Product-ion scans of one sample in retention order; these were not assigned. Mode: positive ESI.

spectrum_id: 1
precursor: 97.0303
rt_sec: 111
mass_to_charge: [86.0098]
h: [100.00]

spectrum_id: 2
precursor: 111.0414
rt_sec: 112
mass_to_charge: [91.0263, 96.0124, 99.0197, 111.0431]
h: [26.71, 100.00, 74.02, 75.59]

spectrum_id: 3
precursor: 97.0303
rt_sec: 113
mass_to_charge: [78.9970]
h: [100.00]

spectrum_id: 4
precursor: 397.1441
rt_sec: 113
mass_to_charge: [215.0631, 219.0579, 232.9348, 245.0713, 263.0816, 284.8680, 296.8659, 307.1053, 308.1069, 310.1146, 314.8574, 337.8820, 351.0908, 351.1321, 352.1385, 368.8579, 369.8431, 392.8651]
h: [6.68, 18.52, 8.10, 10.63, 27.83, 8.00, 7.79, 16.70, 13.46, 7.69, 6.88, 7.39, 6.88, 100.00, 35.42, 7.49, 10.83, 12.55]

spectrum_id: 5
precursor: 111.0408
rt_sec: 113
mass_to_charge: [79.0176, 87.0066, 93.0741]
h: [22.49, 100.00, 81.69]

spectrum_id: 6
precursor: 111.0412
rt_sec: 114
mass_to_charge: [88.0232, 97.0290, 100.0331, 109.0377]
h: [100.00, 45.29, 39.38, 43.90]

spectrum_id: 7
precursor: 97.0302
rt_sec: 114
mass_to_charge: [78.9992]
h: [100.00]

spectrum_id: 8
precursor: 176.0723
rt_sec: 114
mass_to_charge: [120.9535, 125.0003, 132.0479, 138.9612, 140.9624, 145.0179, 147.9555, 154.0604, 156.9778, 157.9988, 158.9679, 159.0049, 163.0276, 168.0672, 171.0302, 176.0725]
h: [6.32, 0.84, 5.80, 4.51, 10.44, 6.26, 1.68, 15.28, 8.77, 9.28, 15.54, 5.80, 2.77, 3.87, 3.61, 100.00]

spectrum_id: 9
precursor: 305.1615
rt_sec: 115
mass_to_charge: [97.0649, 185.9033, 249.1051, 260.9349, 268.9816, 276.9174, 278.9410, 286.9406, 288.2502, 293.9271, 297.9002, 303.1427, 305.1573]
h: [10.07, 1.59, 4.89, 8.07, 4.68, 9.57, 5.68, 5.08, 4.29, 6.88, 11.07, 12.66, 100.00]

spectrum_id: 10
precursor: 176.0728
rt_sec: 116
mass_to_charge: [119.0037, 124.9696, 130.9663, 139.0100, 141.9568, 143.0118, 147.0310, 151.0808, 154.0573, 156.9584, 156.9789, 157.1417, 157.9625, 158.0064, 158.9680, 159.9709, 163.0305, 176.0691]
h: [4.98, 5.04, 4.75, 4.03, 5.89, 4.39, 6.01, 6.01, 35.13, 4.86, 9.73, 1.98, 4.21, 7.33, 3.78, 7.93, 6.91, 100.00]

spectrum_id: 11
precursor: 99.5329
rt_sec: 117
mass_to_charge: [79.0193, 88.0226, 91.0262, 97.0280]
h: [64.11, 100.00, 20.14, 43.48]

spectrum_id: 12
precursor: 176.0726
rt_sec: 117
mass_to_charge: [115.9423, 119.0378, 130.9406, 138.9530, 139.9605, 140.9678, 145.9746, 154.0582, 156.9665, 157.9642, 158.9672, 159.1054, 159.9685, 162.8032, 164.0304, 176.0714]
h: [3.09, 4.98, 3.17, 3.59, 3.86, 3.48, 6.65, 17.70, 12.87, 1.86, 6.38, 3.28, 3.40, 0.70, 1.16, 100.00]

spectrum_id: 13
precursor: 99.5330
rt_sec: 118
mass_to_charge: [79.0221, 88.0235, 97.0297]
h: [89.16, 100.00, 57.71]

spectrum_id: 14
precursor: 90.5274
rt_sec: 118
mass_to_charge: [79.0199, 88.0234]
h: [59.52, 100.00]

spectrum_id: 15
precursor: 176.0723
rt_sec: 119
mass_to_charge: [122.9511, 132.0444, 138.9610, 145.0163, 147.0461, 154.0569, 155.0581, 156.9727, 157.9699, 158.0058, 158.9682, 161.1968, 163.0276, 176.0702]
h: [4.00, 8.30, 6.63, 8.10, 4.10, 42.14, 5.37, 17.57, 2.43, 3.09, 10.17, 2.68, 4.71, 100.00]

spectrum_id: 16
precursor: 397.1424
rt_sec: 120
mass_to_charge: [193.0376, 207.0511, 219.0569, 263.0779, 289.0941, 307.1063, 325.0715, 351.1326, 352.1378]
h: [2.88, 2.50, 6.06, 13.01, 3.59, 18.84, 2.57, 100.00, 7.79]

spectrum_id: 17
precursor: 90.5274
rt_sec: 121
mass_to_charge: [79.0173, 79.1071, 88.0258]
h: [100.00, 4.17, 80.66]

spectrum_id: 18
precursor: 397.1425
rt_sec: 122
mass_to_charge: [189.0430, 207.0530, 219.0556, 237.0603, 263.0809, 264.0893, 289.0976, 307.1071, 351.1327, 352.1365, 353.1310]
h: [2.46, 3.82, 4.05, 3.95, 10.53, 2.13, 2.96, 21.52, 100.00, 10.29, 2.72]

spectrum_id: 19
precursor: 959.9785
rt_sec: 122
mass_to_charge: [290.8925, 536.8612, 658.7064, 669.2040, 673.9412, 724.6720, 799.7933, 825.9588, 886.8495, 921.7395, 945.2205]
h: [58.69, 95.63, 77.14, 94.56, 77.14, 100.00, 54.32, 46.70, 53.25, 82.58, 52.14]

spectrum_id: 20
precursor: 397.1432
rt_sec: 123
mass_to_charge: [166.9315, 189.0451, 207.0517, 211.0514, 219.0569, 245.0693, 263.0800, 297.8985, 307.1062, 343.8301, 351.1330, 351.4221, 352.1367, 353.1350]
h: [2.46, 2.99, 2.37, 2.09, 6.65, 3.00, 5.83, 2.22, 13.96, 2.44, 100.00, 2.19, 14.42, 2.57]

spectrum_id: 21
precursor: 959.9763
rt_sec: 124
mass_to_charge: [360.1209, 583.0912, 657.9478, 658.0144, 720.6511, 792.8062, 796.6105, 817.0365, 860.9720, 870.7192, 881.0953, 897.1938, 903.6216, 904.6178, 909.9995, 957.9570, 959.9650]
h: [4.16, 15.59, 7.07, 10.81, 12.89, 17.26, 19.96, 21.20, 9.56, 17.47, 13.10, 20.79, 14.55, 14.97, 14.34, 13.31, 100.00]

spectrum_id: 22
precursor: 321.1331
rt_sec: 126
mass_to_charge: [91.0547, 137.0846, 196.9118, 202.9485, 203.9530, 208.0634, 241.9342, 251.0822, 253.1614, 261.1275, 271.0749, 274.0959, 277.0983, 278.0976, 290.8739, 299.9037, 319.1391, 321.1331]
h: [3.94, 4.86, 6.09, 4.45, 4.65, 5.83, 4.91, 4.70, 5.37, 4.45, 5.11, 3.63, 11.76, 3.83, 4.19, 5.22, 24.79, 100.00]

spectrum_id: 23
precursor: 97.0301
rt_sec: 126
mass_to_charge: [78.9975]
h: [100.00]

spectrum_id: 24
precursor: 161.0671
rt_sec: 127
mass_to_charge: [84.9627, 97.9676, 100.9942, 104.0294, 113.0369, 113.9662, 117.0383, 126.0443, 130.0516, 137.0191, 139.0524, 141.9627, 143.0734, 143.9954, 144.9972, 145.0163, 148.0575, 161.0652]
h: [1.93, 1.43, 2.82, 1.27, 1.93, 2.82, 5.60, 7.90, 1.19, 1.50, 23.85, 0.91, 0.85, 2.64, 0.97, 0.91, 5.71, 100.00]

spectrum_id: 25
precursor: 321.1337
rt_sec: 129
mass_to_charge: [175.9300, 183.0634, 196.9137, 225.0598, 232.9406, 233.0767, 236.9090, 241.9404, 251.0889, 255.8795, 261.1427, 277.0944, 298.9267, 300.9008, 319.1383, 319.2426, 319.2678, 321.1311]
h: [1.93, 2.03, 3.69, 2.22, 2.61, 3.81, 1.86, 4.41, 1.95, 1.84, 2.78, 3.87, 1.70, 2.30, 20.40, 2.05, 2.17, 100.00]

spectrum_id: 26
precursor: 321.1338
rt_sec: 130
mass_to_charge: [189.0427, 196.9147, 212.0545, 221.0700, 228.0896, 231.9318, 232.9454, 250.9483, 254.8682, 261.1331, 270.9199, 277.1052, 280.8864, 291.9102, 298.9169, 317.9689, 319.1376, 321.1327]
h: [7.58, 8.53, 8.53, 9.58, 11.76, 8.91, 9.38, 8.53, 9.19, 6.92, 8.25, 10.33, 9.67, 7.01, 8.53, 7.39, 51.46, 100.00]

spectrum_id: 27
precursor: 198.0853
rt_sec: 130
mass_to_charge: [109.0988, 120.9767, 123.0393, 132.9832, 138.9629, 154.0563, 163.0406, 174.9873, 175.9746, 176.0710, 176.9799, 177.9810, 179.0242, 181.9570, 192.9446, 193.0421, 194.0394, 198.0836]
h: [3.24, 3.49, 3.56, 3.35, 3.56, 7.41, 3.88, 4.38, 3.10, 27.86, 2.96, 3.74, 3.35, 3.63, 3.13, 4.49, 3.60, 100.00]

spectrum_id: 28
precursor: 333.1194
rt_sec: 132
mass_to_charge: [129.0999, 182.0864, 219.0216, 234.8614, 245.8840, 247.9018, 276.9149, 277.9036, 292.9213, 293.9100, 294.9262, 295.9230, 297.0237, 302.9594, 312.9258, 330.9441, 331.2148, 333.1189]
h: [22.06, 23.50, 24.35, 23.78, 38.11, 30.08, 58.74, 32.67, 27.78, 24.07, 38.67, 40.97, 30.08, 34.38, 85.11, 29.52, 70.51, 100.00]

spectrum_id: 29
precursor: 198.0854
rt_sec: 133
mass_to_charge: [103.0226, 132.0445, 145.0191, 145.0532, 151.0435, 154.0570, 156.9623, 157.0315, 159.0340, 163.0293, 167.0648, 174.9811, 175.0240, 176.0697, 176.9591, 177.0745, 193.0430, 198.0838]
h: [1.12, 3.70, 1.03, 1.35, 0.90, 17.08, 0.92, 1.19, 1.14, 1.57, 0.92, 2.05, 3.38, 23.47, 1.41, 1.10, 2.13, 100.00]

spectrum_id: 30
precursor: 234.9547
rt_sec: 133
mass_to_charge: [100.9922, 111.0420, 160.0455, 168.1388, 173.0091, 179.0635, 198.9288, 200.9429, 207.0656, 208.9174, 216.9410, 219.0657, 223.1056, 226.0743, 234.9511]
h: [6.26, 9.34, 9.88, 4.59, 9.97, 7.32, 8.20, 10.23, 9.61, 8.73, 23.55, 14.55, 2.82, 7.76, 100.00]

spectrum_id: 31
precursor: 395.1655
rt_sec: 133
mass_to_charge: [220.0602, 222.8847, 237.0574, 245.0644, 307.1094, 310.9150, 311.0161, 320.3197, 339.8754, 349.1502, 351.1333, 351.1745, 352.8637, 354.8687, 359.8857, 368.8817, 393.1754, 395.1614]
h: [7.10, 8.01, 7.03, 6.94, 21.00, 8.92, 9.59, 6.70, 7.93, 8.84, 26.37, 7.28, 7.44, 8.84, 6.70, 9.26, 9.17, 100.00]

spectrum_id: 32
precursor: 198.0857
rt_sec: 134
mass_to_charge: [139.0547, 144.9819, 145.0529, 152.1009, 154.0569, 157.9761, 159.0344, 163.0292, 167.0661, 174.9886, 175.0319, 176.0692, 177.0708, 177.7863, 178.9837, 189.0423, 189.0772, 198.0843]
h: [1.27, 0.74, 2.37, 0.90, 12.72, 1.37, 0.63, 1.47, 2.67, 1.22, 1.57, 13.40, 1.13, 0.56, 0.53, 0.61, 1.00, 100.00]

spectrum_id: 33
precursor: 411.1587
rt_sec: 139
mass_to_charge: [189.0433, 207.0566, 233.0693, 234.0739, 251.0821, 259.0826, 277.0974, 321.1233, 365.1476, 366.1525, 367.1580]
h: [6.54, 4.82, 6.80, 2.09, 9.23, 3.05, 12.46, 8.87, 100.00, 20.10, 3.05]

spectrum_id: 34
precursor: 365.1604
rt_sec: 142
mass_to_charge: [211.9511, 238.8905, 250.9500, 251.0854, 265.8704, 281.9049, 286.8882, 291.2473, 305.1594, 306.1656, 309.9055, 312.8477, 319.1034, 331.0863, 346.8875, 349.2027, 363.1658, 365.1591]
h: [15.17, 10.75, 12.08, 12.52, 11.19, 21.20, 10.31, 12.96, 10.75, 26.22, 12.37, 15.32, 10.31, 14.58, 10.90, 12.37, 100.00, 63.92]

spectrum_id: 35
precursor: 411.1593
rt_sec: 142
mass_to_charge: [205.0365, 233.9319, 260.0917, 292.9078, 302.8845, 332.8842, 335.8382, 363.9729, 365.1475, 366.1476, 388.8983, 389.8896, 390.9026, 398.8574, 400.3741, 400.8796, 404.3535, 409.1901]
h: [17.42, 18.49, 17.96, 27.29, 16.87, 14.18, 19.75, 12.74, 100.00, 17.96, 26.76, 13.82, 17.59, 17.96, 14.37, 13.82, 18.68, 25.85]

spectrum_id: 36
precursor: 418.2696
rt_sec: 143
mass_to_charge: [89.0605, 133.0877, 145.0875, 189.1129, 195.1218, 305.8477, 307.8421, 313.1893, 316.8398, 333.8641, 359.8875, 372.8291, 401.0599, 401.2383, 402.2379, 403.2095, 403.2583, 418.2665]
h: [6.06, 15.20, 6.58, 6.02, 4.50, 2.60, 3.03, 2.28, 3.10, 2.51, 2.94, 2.19, 2.13, 100.00, 20.21, 2.08, 2.87, 9.05]

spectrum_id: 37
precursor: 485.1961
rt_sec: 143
mass_to_charge: [189.0431, 219.0566, 251.0776, 263.0821, 289.1040, 307.1057, 314.8514, 351.1442, 356.8199, 395.1578, 396.1614, 428.8504, 429.8722, 439.1859, 440.1912, 446.8654, 464.8728, 482.8809]
h: [6.90, 4.94, 4.65, 13.59, 4.60, 15.47, 3.67, 4.85, 3.60, 8.59, 3.57, 10.18, 3.57, 100.00, 21.72, 6.22, 14.20, 3.77]

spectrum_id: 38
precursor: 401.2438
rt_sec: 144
mass_to_charge: [89.0617, 101.0604, 133.0856, 134.0871, 145.0892, 175.0985, 175.9325, 177.1124, 195.1265, 234.1616, 239.1416, 254.8837, 285.1945, 313.2009, 372.1057, 372.8939, 374.1929, 381.8786]
h: [27.22, 12.71, 100.00, 23.35, 46.40, 11.88, 17.96, 34.66, 11.88, 12.57, 18.09, 18.24, 18.37, 12.29, 13.13, 13.95, 14.64, 13.54]

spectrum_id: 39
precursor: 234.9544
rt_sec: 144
mass_to_charge: [147.0698, 163.0181, 173.0465, 175.0300, 176.9370, 182.9218, 191.0662, 193.0612, 198.0210, 198.9310, 199.9370, 207.0529, 209.0647, 216.9428, 233.1871, 234.9513]
h: [8.89, 5.86, 7.91, 8.89, 10.74, 4.88, 10.06, 12.11, 4.30, 30.96, 6.84, 13.48, 7.13, 14.36, 4.59, 100.00]

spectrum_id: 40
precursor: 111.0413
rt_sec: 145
mass_to_charge: [74.9761, 88.0244, 90.0088, 99.0686]
h: [39.48, 100.00, 55.27, 22.80]

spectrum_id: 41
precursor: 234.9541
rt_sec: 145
mass_to_charge: [139.1082, 147.1090, 161.0123, 177.0038, 177.9184, 189.0438, 193.9437, 194.9659, 195.0216, 198.9339, 198.9946, 200.9547, 202.9470, 208.0677, 208.1290, 211.9496, 216.9341, 234.9528]
h: [15.70, 11.08, 9.76, 11.87, 10.42, 12.14, 15.43, 11.74, 9.37, 35.35, 11.47, 9.63, 10.69, 18.74, 9.23, 15.17, 19.92, 100.00]

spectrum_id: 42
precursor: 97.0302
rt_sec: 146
mass_to_charge: [97.0068, 97.0400]
h: [100.00, 21.57]

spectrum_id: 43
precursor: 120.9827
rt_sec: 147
mass_to_charge: [84.9604, 84.9860, 85.9705, 86.0926, 97.0058, 102.9704, 105.0697, 120.9811]
h: [100.00, 4.59, 3.40, 2.27, 4.82, 49.76, 4.42, 30.15]

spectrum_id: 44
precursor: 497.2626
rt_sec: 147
mass_to_charge: [181.0482, 205.0963, 232.9242, 270.9264, 312.3663, 328.9505, 330.3986, 340.7733, 397.3671, 409.1812, 425.5145, 433.0349, 433.9834, 437.8422, 439.0065, 453.9631, 489.8192, 497.2563]
h: [6.27, 6.09, 5.84, 5.72, 5.04, 5.04, 6.09, 7.52, 6.40, 7.89, 7.46, 6.90, 6.15, 8.08, 5.91, 4.41, 5.22, 100.00]

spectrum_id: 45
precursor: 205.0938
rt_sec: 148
mass_to_charge: [100.9927, 139.0522, 152.0611, 161.0650, 174.0726, 183.0788, 186.9612, 189.0439, 205.0917]
h: [0.66, 2.44, 0.95, 9.84, 0.58, 20.53, 0.62, 1.79, 100.00]

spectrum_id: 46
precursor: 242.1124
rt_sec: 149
mass_to_charge: [154.0517, 154.0678, 163.0269, 167.0653, 175.0274, 176.0688, 187.9097, 189.0421, 189.0780, 198.0848, 203.9153, 207.0522, 218.9584, 220.0973, 232.9385, 233.9489, 239.9390, 242.1095]
h: [0.78, 0.78, 1.01, 0.82, 1.24, 0.82, 0.75, 1.21, 2.50, 5.62, 0.84, 0.81, 0.77, 14.44, 0.75, 1.40, 0.93, 100.00]

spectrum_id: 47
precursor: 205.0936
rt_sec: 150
mass_to_charge: [126.0458, 145.0184, 148.9250, 161.0662, 183.0805, 183.2116, 184.0779, 186.9619, 189.0407, 205.0913]
h: [3.59, 2.81, 1.68, 10.89, 14.38, 0.85, 2.34, 0.59, 4.46, 100.00]

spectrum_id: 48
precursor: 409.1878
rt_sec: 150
mass_to_charge: [223.9280, 224.0102, 250.9464, 305.8554, 320.8914, 328.3914, 336.3351, 342.8431, 349.1836, 365.1563, 367.8778, 370.8701, 373.8691, 388.8912, 389.8899, 390.3258, 407.1907, 409.1825]
h: [7.48, 6.44, 6.74, 7.04, 6.88, 8.91, 8.53, 7.18, 12.43, 7.78, 6.74, 8.46, 8.61, 19.69, 7.26, 7.26, 100.00, 60.40]

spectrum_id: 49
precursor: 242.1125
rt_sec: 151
mass_to_charge: [145.0522, 152.0594, 161.0711, 162.0759, 163.0069, 167.0638, 168.0690, 171.0379, 174.0789, 174.9698, 189.0784, 190.0816, 198.0834, 211.0937, 219.0506, 220.0947, 233.9382, 242.1098]
h: [1.38, 1.90, 1.68, 1.18, 1.19, 15.20, 1.23, 1.53, 2.77, 1.04, 1.22, 1.73, 6.05, 1.87, 1.05, 6.79, 1.48, 100.00]

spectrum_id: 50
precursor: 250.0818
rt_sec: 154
mass_to_charge: [97.0308, 107.0497, 115.0415, 116.0417, 124.9834, 128.0311, 133.0492, 184.0619, 193.0660, 194.9077, 198.9327, 201.0075, 215.9619, 219.0152, 230.9252, 232.9273, 239.9360, 250.0788]
h: [15.50, 31.01, 11.36, 12.96, 9.22, 8.62, 8.15, 8.42, 26.66, 15.17, 8.96, 17.38, 7.49, 14.17, 11.23, 9.69, 11.77, 100.00]

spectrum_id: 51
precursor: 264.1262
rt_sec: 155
mass_to_charge: [145.0174, 154.0569, 161.0617, 167.0636, 176.0751, 189.0448, 189.0784, 198.0807, 207.0498, 219.0531, 220.0915, 221.1012, 233.1061, 237.0619, 242.1110, 244.9428, 250.9328, 264.1226]
h: [1.25, 0.83, 0.81, 3.15, 2.10, 1.44, 2.51, 1.51, 1.87, 2.12, 1.53, 1.04, 1.42, 1.00, 12.40, 0.98, 0.82, 100.00]

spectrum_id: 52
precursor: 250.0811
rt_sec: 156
mass_to_charge: [97.0324, 155.0300, 164.9260, 184.0603, 193.0636, 195.1214, 198.9301, 214.9173, 219.0278, 221.9242, 222.9510, 224.9438, 227.0390, 228.0619, 230.9292, 232.9350, 237.0309, 242.7896]
h: [100.00, 77.19, 52.22, 52.22, 50.56, 60.56, 57.78, 52.78, 44.44, 76.08, 55.00, 63.89, 61.11, 51.67, 68.30, 61.67, 61.11, 46.67]

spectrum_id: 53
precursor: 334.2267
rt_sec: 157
mass_to_charge: [97.1032, 215.1280, 216.1313, 334.2228]
h: [1.94, 86.47, 11.91, 100.00]

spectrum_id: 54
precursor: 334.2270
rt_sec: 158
mass_to_charge: [126.1261, 215.1289, 216.1344, 287.0973, 334.2234]
h: [2.00, 97.90, 2.96, 2.05, 100.00]

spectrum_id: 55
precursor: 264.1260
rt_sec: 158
mass_to_charge: [145.0580, 152.0622, 154.0525, 161.0668, 167.0655, 174.0058, 174.0741, 175.0743, 183.0835, 189.0445, 189.0784, 196.1046, 203.1229, 207.0539, 211.0863, 242.1112, 248.9381, 264.1245]
h: [2.77, 4.57, 2.41, 3.13, 37.30, 1.97, 12.68, 4.51, 2.41, 3.49, 16.70, 2.16, 2.10, 4.99, 2.14, 6.96, 2.84, 100.00]

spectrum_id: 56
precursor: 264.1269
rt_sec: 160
mass_to_charge: [126.0420, 154.0611, 163.0266, 167.0134, 167.0605, 174.0777, 189.0771, 207.0548, 212.9157, 221.9312, 228.0240, 230.9243, 233.0569, 239.9340, 240.9374, 241.9369, 242.9627, 264.1261]
h: [11.39, 15.10, 9.94, 8.87, 14.70, 21.33, 45.04, 9.27, 19.47, 14.44, 9.53, 10.33, 15.37, 8.61, 10.20, 12.84, 21.06, 100.00]

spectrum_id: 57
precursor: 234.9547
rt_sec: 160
mass_to_charge: [112.9921, 173.0447, 175.9322, 185.0668, 189.0247, 194.9173, 195.9378, 198.9294, 200.9245, 200.9460, 208.9312, 216.9476, 216.9971, 217.0552, 219.0543, 234.9518]
h: [3.93, 6.65, 2.00, 11.38, 7.05, 6.65, 7.86, 14.03, 6.25, 8.89, 7.29, 7.05, 5.61, 2.80, 19.47, 100.00]

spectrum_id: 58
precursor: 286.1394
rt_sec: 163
mass_to_charge: [92.0533, 152.0591, 156.0116, 157.0172, 161.0713, 189.0763, 196.0824, 207.0565, 211.0925, 219.0568, 220.1004, 233.1069, 240.9164, 242.1057, 251.0778, 263.0777, 264.1222, 265.1260]
h: [13.30, 12.52, 100.00, 9.41, 13.69, 36.94, 10.97, 13.07, 35.70, 28.31, 19.68, 19.76, 10.27, 20.62, 9.57, 18.83, 31.97, 12.75]

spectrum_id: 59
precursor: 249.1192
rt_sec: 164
mass_to_charge: [113.0953, 123.1175, 157.0665, 158.9273, 164.9285, 174.9864, 179.0320, 188.0838, 192.9505, 195.9125, 204.9320, 207.0540, 211.9575, 212.9277, 222.0368, 223.0476, 230.9270, 232.9273]
h: [41.26, 35.91, 33.49, 38.33, 100.00, 53.87, 39.81, 29.13, 28.64, 31.07, 58.74, 42.71, 35.42, 64.55, 33.00, 33.00, 45.62, 67.46]

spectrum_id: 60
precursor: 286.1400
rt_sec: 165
mass_to_charge: [92.0496, 108.0456, 111.0799, 130.0176, 133.0936, 156.0123, 157.0104, 158.0027, 167.0649, 174.0953, 189.0788, 196.0335, 213.0872, 244.9269, 248.9434, 262.0211, 267.0861, 268.9233]
h: [11.71, 35.89, 7.39, 9.02, 7.20, 100.00, 12.19, 17.86, 20.25, 8.74, 16.12, 10.95, 9.31, 7.78, 9.79, 7.39, 11.42, 10.18]

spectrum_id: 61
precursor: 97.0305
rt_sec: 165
mass_to_charge: [78.9944]
h: [100.00]

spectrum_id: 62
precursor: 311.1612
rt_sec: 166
mass_to_charge: [140.0793, 159.0056, 175.0536, 189.0351, 212.0954, 243.1098, 243.9213, 251.9054, 258.9372, 276.9100, 279.1460, 291.0508, 293.0856, 294.9182, 295.1390, 295.9251, 308.1490, 309.1492]
h: [18.65, 20.19, 18.25, 20.39, 18.06, 23.30, 19.22, 19.03, 23.50, 72.62, 26.61, 22.34, 17.67, 56.10, 18.45, 20.78, 25.83, 100.00]

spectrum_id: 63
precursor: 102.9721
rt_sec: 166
mass_to_charge: [84.9612, 88.0241, 94.9899]
h: [100.00, 20.65, 29.22]

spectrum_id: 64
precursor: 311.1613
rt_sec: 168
mass_to_charge: [183.0821, 184.0520, 193.0617, 258.9002, 260.9233, 268.8938, 273.8798, 276.9091, 278.1098, 281.1507, 287.1307, 287.9196, 291.8968, 294.9183, 297.8965, 301.9157, 309.1497, 311.1576]
h: [6.80, 5.86, 5.29, 8.69, 5.42, 5.92, 9.00, 20.72, 6.49, 5.29, 6.05, 5.86, 8.18, 19.71, 6.11, 5.48, 17.38, 100.00]

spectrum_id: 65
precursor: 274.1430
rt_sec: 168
mass_to_charge: [149.0432, 163.0265, 176.0596, 177.1128, 183.9000, 193.0642, 195.0624, 200.9270, 203.9146, 227.0178, 234.9558, 245.9729, 251.1171, 263.1084, 264.1254, 266.9523, 272.1298, 274.1397]
h: [8.78, 7.79, 7.10, 14.20, 8.68, 42.21, 7.59, 8.38, 7.20, 8.48, 10.46, 8.09, 11.44, 16.97, 12.62, 8.18, 10.46, 100.00]

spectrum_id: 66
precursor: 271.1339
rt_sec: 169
mass_to_charge: [102.0945, 161.0685, 183.0777, 189.0450, 192.0406, 201.9505, 210.0755, 212.9490, 216.9396, 227.1017, 227.1229, 232.9542, 233.0680, 234.9542, 249.1169, 251.0873, 252.9618, 271.1311]
h: [1.92, 2.45, 5.33, 3.37, 1.92, 2.26, 1.92, 2.11, 4.24, 3.43, 2.37, 2.51, 3.43, 10.74, 17.93, 7.05, 6.77, 100.00]

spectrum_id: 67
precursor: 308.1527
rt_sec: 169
mass_to_charge: [95.0854, 133.0841, 152.0590, 161.0689, 167.0686, 169.0749, 174.0721, 189.0773, 196.0854, 211.0932, 233.0688, 235.1024, 250.9005, 262.9224, 286.1306, 292.9847, 304.9400, 308.1490]
h: [5.37, 6.29, 7.94, 5.46, 13.27, 5.28, 9.36, 9.27, 10.64, 11.20, 6.84, 5.32, 6.79, 4.96, 5.23, 5.37, 5.05, 100.00]

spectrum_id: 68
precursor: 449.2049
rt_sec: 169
mass_to_charge: [191.0285, 271.8782, 297.1019, 297.8310, 305.3725, 360.8804, 394.8438, 398.3188, 409.4993, 411.8375, 412.9121, 414.8617, 430.8785, 431.4735, 432.8745, 446.8513, 447.5036, 449.2009]
h: [9.91, 5.99, 6.13, 9.98, 6.13, 6.95, 6.87, 6.28, 9.75, 6.13, 6.13, 10.05, 6.43, 10.50, 8.58, 7.17, 6.51, 100.00]

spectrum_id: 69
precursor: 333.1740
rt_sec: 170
mass_to_charge: [86.1047, 110.0699, 133.0872, 145.0818, 216.0944, 258.8984, 264.8586, 265.1203, 276.9034, 309.1554, 312.9207, 313.9348, 325.3862, 330.1639, 330.6689, 331.1734, 331.6574, 333.1714]
h: [1.95, 1.81, 1.56, 1.95, 1.66, 2.71, 1.92, 1.52, 4.27, 2.66, 2.60, 2.92, 1.59, 1.86, 3.66, 7.44, 4.11, 100.00]

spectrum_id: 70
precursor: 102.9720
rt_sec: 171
mass_to_charge: [79.0160, 84.9598, 88.0255, 97.0248]
h: [14.49, 100.00, 36.30, 15.89]

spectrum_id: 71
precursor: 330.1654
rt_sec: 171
mass_to_charge: [89.0590, 174.0715, 189.0418, 189.0754, 233.0688, 233.1072, 245.0763, 255.0802, 255.1171, 263.0833, 273.9088, 276.9081, 281.0883, 286.1311, 299.1414, 308.1500, 312.9284, 330.1623]
h: [2.92, 1.33, 1.72, 1.63, 1.47, 4.21, 1.69, 1.55, 2.15, 3.72, 1.37, 3.16, 1.59, 3.91, 1.31, 12.25, 3.90, 100.00]

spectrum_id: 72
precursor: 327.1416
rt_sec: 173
mass_to_charge: [89.0595, 196.0861, 207.0490, 225.0618, 233.0679, 251.0771, 270.0592, 271.0503, 277.0925, 278.0962, 286.1390, 296.0229, 298.8964, 303.1157, 304.1330, 305.1399, 309.9113, 321.1289]
h: [7.86, 8.49, 8.84, 9.05, 22.88, 40.50, 8.70, 10.60, 28.22, 8.35, 8.14, 8.14, 7.79, 7.44, 100.00, 12.00, 12.00, 8.49]

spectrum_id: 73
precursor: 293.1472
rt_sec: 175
mass_to_charge: [99.0458, 123.1229, 197.0876, 205.8750, 216.1197, 225.0659, 227.1035, 233.0720, 239.8857, 247.9579, 248.9365, 249.8985, 260.9166, 261.9192, 263.0289, 266.9678, 277.0953, 293.1469]
h: [15.10, 17.18, 15.28, 20.75, 16.98, 16.80, 14.72, 16.22, 19.62, 17.74, 21.51, 15.47, 14.72, 22.27, 16.98, 21.33, 33.59, 100.00]

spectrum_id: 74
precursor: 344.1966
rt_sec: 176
mass_to_charge: [89.0601, 133.0841, 159.0753, 167.0680, 173.0854, 211.1211, 230.1677, 247.1396, 252.8595, 258.9087, 261.1257, 267.8584, 272.8863, 292.1265, 305.0954, 317.8958, 322.1135, 326.9173]
h: [100.00, 26.12, 13.65, 12.10, 16.48, 11.07, 12.87, 18.27, 18.15, 17.88, 10.94, 13.65, 11.20, 11.33, 15.70, 13.00, 14.28, 11.33]

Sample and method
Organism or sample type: Homo sapiens
MS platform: maXis
Sample: clinical group: healthy; method: C18 reverse phase, ESI positive, maXis; material: facial skin swab; extract: ethanol-water 1:1
Data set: Shiseido skin samples
Repository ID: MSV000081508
